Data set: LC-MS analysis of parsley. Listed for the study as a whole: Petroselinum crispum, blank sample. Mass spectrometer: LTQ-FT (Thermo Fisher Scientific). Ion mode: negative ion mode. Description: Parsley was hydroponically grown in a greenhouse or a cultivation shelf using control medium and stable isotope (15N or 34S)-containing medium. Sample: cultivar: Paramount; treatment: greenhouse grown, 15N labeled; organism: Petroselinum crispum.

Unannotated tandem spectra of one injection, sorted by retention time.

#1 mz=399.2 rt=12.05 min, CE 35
381.2 10
325.3 9
309.1 12
303.0 21
261.1 11
235.1 6
221.1 9
219.0 6
177.2 12
164.8 6
147.0 100
129.2 11

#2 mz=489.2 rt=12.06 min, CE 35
341.7 2
341.0 82
322.9 5
305.0 1
280.9 4
280.1 1
237.1 12
221.2 5
179.0 16
161.0 2
147.1 100

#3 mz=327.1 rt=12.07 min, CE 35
309.1 3
291.1 2
147.0 100
129.1 7

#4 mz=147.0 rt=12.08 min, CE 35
129.0 100
103.0 8

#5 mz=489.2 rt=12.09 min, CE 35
471.0 1
341.1 64
323.0 1
303.0 2
301.0 1
280.9 10
250.8 2
237.0 7
221.1 3
178.9 15
160.8 3
148.0 1
147.0 100

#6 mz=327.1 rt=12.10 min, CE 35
309.2 3
237.1 2
185.0 1
184.0 1
147.1 100
129.0 5
111.1 1

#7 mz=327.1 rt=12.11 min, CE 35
309.2 2
147.1 100
129.0 7

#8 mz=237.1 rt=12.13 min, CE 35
219.0 19
128.9 40
114.8 1
86.9 100

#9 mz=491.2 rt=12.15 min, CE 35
354.8 3
343.2 100
304.8 1
147.0 48

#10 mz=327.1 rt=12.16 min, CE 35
327.2 1
309.3 4
237.3 1
147.0 100
129.1 7

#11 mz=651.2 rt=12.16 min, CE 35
632.9 3
503.2 100
443.0 50
413.0 4
412.4 2
383.2 28
340.9 4

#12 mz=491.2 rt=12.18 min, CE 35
355.1 1
344.0 1
343.1 100
147.0 61

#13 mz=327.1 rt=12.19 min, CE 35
148.1 1
147.1 100
129.1 9

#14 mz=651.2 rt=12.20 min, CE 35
504.2 2
503.1 100
442.9 38
412.9 4
383.1 24
341.0 4

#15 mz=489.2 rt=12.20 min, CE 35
341.2 26
340.6 34
322.4 16
301.4 9
280.7 16
220.6 10
195.1 10
179.1 65
147.0 100

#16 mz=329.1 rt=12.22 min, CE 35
146.9 100
129.1 9

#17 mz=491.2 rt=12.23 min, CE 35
355.2 2
344.1 2
343.1 100
147.0 75

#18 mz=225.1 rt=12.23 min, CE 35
181.0 100

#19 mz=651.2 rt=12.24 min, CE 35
503.2 100
502.6 4
473.0 2
443.0 31
413.4 1
412.7 4
383.1 13
341.2 3

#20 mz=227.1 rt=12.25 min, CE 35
181.0 100

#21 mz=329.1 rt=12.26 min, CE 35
147.0 100
129.1 6

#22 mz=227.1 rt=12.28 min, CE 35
181.1 100

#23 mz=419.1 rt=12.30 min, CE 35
401.1 5
388.8 5
383.3 1
375.2 5
347.2 2
342.9 4
330.0 1
299.3 3
290.0 4
284.7 2
255.0 4
237.1 100

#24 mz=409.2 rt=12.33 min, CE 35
391.1 13
373.5 4
363.2 15
348.9 3
318.3 4
245.1 8
227.4 2
223.0 28
201.3 7
185.8 3
185.0 100

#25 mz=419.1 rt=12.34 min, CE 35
401.0 2
343.1 4
303.3 1
271.4 2
264.9 1
237.1 100
178.8 3
149.2 2
147.4 2

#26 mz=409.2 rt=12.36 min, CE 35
391.1 3
337.2 7
335.4 5
325.2 5
279.0 8
273.2 7
271.0 5
237.2 3
222.8 6
186.1 4
185.0 100
179.0 3
169.4 3
127.1 3

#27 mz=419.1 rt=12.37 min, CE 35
398.9 5
383.3 9
373.0 6
345.4 4
343.1 35
303.0 7
291.4 2
237.1 100
188.9 1
178.9 5
177.2 2

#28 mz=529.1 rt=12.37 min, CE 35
343.2 100
185.0 14

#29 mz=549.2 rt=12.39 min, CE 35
503.2 100
367.2 1

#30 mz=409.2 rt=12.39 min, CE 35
391.2 11
371.3 42
325.2 23
310.9 9
287.1 4
244.2 15
239.2 7
223.3 7
213.1 20
190.7 7
185.1 100
183.8 16

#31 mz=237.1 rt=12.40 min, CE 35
221.1 100
203.1 4
131.0 2

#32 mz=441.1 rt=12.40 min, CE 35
423.2 8
355.3 2
343.2 100
259.1 2

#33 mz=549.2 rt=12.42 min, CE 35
503.2 100

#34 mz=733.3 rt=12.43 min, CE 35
689.6 12
672.9 32
661.1 12
605.4 42
585.3 72
548.9 31
539.5 10
503.2 100
387.2 68
371.1 50
343.6 22
228.8 37
227.1 18

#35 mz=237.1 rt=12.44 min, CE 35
221.1 100
203.1 3
131.0 2

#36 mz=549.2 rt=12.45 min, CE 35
503.1 100

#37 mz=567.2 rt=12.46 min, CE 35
503.3 100
405.0 5
325.2 26
223.1 3

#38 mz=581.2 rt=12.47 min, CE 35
478.9 39
425.2 8
405.1 27
357.2 82
343.3 45
325.1 41
239.3 31
237.0 100

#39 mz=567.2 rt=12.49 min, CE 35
503.2 100
405.1 5
387.2 1
325.2 13

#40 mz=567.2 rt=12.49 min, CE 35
504.3 15
503.2 100
405.3 5
326.1 3
325.1 18

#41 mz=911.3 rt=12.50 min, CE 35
892.1 100

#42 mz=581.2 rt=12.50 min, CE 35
563.3 83
405.3 91
325.2 100

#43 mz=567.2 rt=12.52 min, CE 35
503.2 100
405.1 11
325.1 9

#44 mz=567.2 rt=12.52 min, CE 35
503.1 100
405.2 9
325.0 6

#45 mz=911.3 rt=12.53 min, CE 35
854.0 100
689.6 34

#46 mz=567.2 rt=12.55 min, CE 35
503.2 100
405.1 9
325.2 5

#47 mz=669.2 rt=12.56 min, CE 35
651.4 73
604.9 58
567.2 33
503.5 100
325.0 53
281.4 73

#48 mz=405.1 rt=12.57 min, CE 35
387.0 84
322.7 69
262.8 43
241.0 39
221.0 46
178.7 100

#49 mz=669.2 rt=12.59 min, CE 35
604.2 79
507.5 49
503.2 92
464.8 100

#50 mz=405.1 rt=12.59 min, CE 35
387.3 87
262.7 100
257.3 41
250.8 66

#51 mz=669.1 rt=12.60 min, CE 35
568.5 33
567.3 33
533.2 88
503.3 82
383.8 47
342.1 49
324.4 100
323.0 30

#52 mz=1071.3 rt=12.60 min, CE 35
839.9 76
469.9 100

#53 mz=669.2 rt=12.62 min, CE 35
650.8 12
605.3 13
567.4 100
503.2 32
355.3 8
327.3 8
323.1 10
192.9 10

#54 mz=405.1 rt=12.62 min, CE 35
341.1 37
323.3 45
322.7 47
307.2 38
263.0 100
161.1 23
124.9 27

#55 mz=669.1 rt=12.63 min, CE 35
649.0 100
604.9 70
567.3 22
386.7 67

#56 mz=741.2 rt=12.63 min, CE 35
639.1 1
503.2 5
394.3 2
237.1 100
235.2 2

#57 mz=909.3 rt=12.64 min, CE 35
891.5 65
879.6 64
821.3 100
423.3 35

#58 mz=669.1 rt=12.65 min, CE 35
604.7 20
596.8 46
503.3 100
325.5 17
322.9 24
319.3 27

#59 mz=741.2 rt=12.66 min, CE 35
639.0 1
503.0 1
396.3 1
237.0 100

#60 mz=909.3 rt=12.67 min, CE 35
879.4 100
803.2 44
